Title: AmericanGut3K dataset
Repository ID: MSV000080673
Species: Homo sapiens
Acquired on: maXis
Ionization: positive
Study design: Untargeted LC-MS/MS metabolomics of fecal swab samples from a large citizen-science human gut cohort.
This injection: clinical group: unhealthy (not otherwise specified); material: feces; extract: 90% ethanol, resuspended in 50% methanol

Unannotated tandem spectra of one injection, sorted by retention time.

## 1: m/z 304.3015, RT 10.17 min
strong (>30%): 304.2989
medium (5-30%): 190.0185 168.0352 170.0323 87.9736
weak (<5%): 92.0581 191.0276 148.0081 215.0027 145.0168 212.2424 215.9995 91.0548 302.2198

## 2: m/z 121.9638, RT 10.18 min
strong (>30%): 121.9658
medium (5-30%): 122.0940 122.0706

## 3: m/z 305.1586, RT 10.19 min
strong (>30%): 305.1567
medium (5-30%): 212.2392 190.0227 168.0415 303.1425 91.0523 155.9585 104.0111
weak (<5%): 189.9975 192.0254 303.1720 238.9527 258.0057 303.3109

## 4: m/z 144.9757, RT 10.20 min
strong (>30%): 121.9660
medium (5-30%): 131.9628
weak (<5%): 103.0467

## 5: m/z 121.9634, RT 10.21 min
strong (>30%): 121.9662
medium (5-30%): 83.0699

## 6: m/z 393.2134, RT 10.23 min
strong (>30%): 393.2094
medium (5-30%): 158.9660 90.9767 363.1325 88.9763 226.9489 248.9853 335.2185 391.1576 350.9617 286.9407 190.0223
weak (<5%): 391.1992

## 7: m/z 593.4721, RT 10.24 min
strong (>30%): 593.4771
medium (5-30%): 310.3170 591.4151 590.3612 413.2710 590.4029 82.9380 269.1358 590.1478 322.9729 521.4101 577.8226
weak (<5%): 550.9987 473.2553

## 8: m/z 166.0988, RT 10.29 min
strong (>30%): 124.0864 166.0973
medium (5-30%): 125.0807 148.0899 83.0610
weak (<5%): 149.0710 85.0403 122.0730 84.0451 81.0305

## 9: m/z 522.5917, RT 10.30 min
strong (>30%): 522.5947
medium (5-30%): 520.5846 270.3126 89.0590 248.9968 216.9205 187.0406 327.2331 479.0415 87.0437
weak (<5%): 271.3147 331.3438 367.3463 406.2349

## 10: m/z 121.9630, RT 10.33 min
strong (>30%): 121.9656
medium (5-30%): 83.0560 105.0444

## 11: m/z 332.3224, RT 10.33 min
strong (>30%): 91.0536
medium (5-30%): 190.0896 277.1384 197.0309 287.1751 272.1155 330.1671 240.2657 184.8838 105.0077 155.0744

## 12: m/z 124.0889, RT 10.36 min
strong (>30%): 124.0873
weak (<5%): 83.0605 85.1162 84.0441 95.0509

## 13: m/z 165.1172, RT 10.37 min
strong (>30%): 165.1152 124.0873
medium (5-30%): 125.0765 148.0845 124.0617 120.0816 149.0707
weak (<5%): 95.9232 121.0864

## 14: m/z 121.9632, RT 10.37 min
strong (>30%): 121.9656
medium (5-30%): 95.0624 83.0606

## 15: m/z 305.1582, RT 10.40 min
strong (>30%): 305.1579
medium (5-30%): 170.0320 168.0371 190.0211 258.0120 104.0115 91.0531 213.2412 302.3786 212.2379 225.1228 258.1563 275.1962 147.0149

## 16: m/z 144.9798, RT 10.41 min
strong (>30%): 121.9658 144.9819
medium (5-30%): 131.9609
weak (<5%): 85.0384 123.9657

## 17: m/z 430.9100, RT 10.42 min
strong (>30%): 226.9500 429.2850 428.3043 429.3213
medium (5-30%): 90.9783 191.0271 429.1774 341.0299 429.2115 360.9740 364.9711 429.3617 258.0049 293.2017

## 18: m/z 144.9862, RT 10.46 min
strong (>30%): 121.9665
medium (5-30%): 131.9615
weak (<5%): 85.0364

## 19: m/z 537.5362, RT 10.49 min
strong (>30%): 537.5392 282.2808 299.3057
medium (5-30%): 283.2821 281.2957
weak (<5%): 300.3138 284.2771 101.0711 253.2660 479.3313

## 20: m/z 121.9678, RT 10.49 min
strong (>30%): 121.9660 107.0585

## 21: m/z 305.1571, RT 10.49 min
strong (>30%): 305.1576
medium (5-30%): 190.0226 170.0280 303.1400 212.2405 90.9734 104.0076 152.0061 92.0574 217.0636 155.9730 302.7086 258.0014 105.0111

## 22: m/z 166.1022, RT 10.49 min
strong (>30%): 124.0872
medium (5-30%): 125.0776 84.0436 150.1126 148.0587
weak (<5%): 83.0598 149.0881

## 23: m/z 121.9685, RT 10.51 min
strong (>30%): 121.9659
medium (5-30%): 82.0625
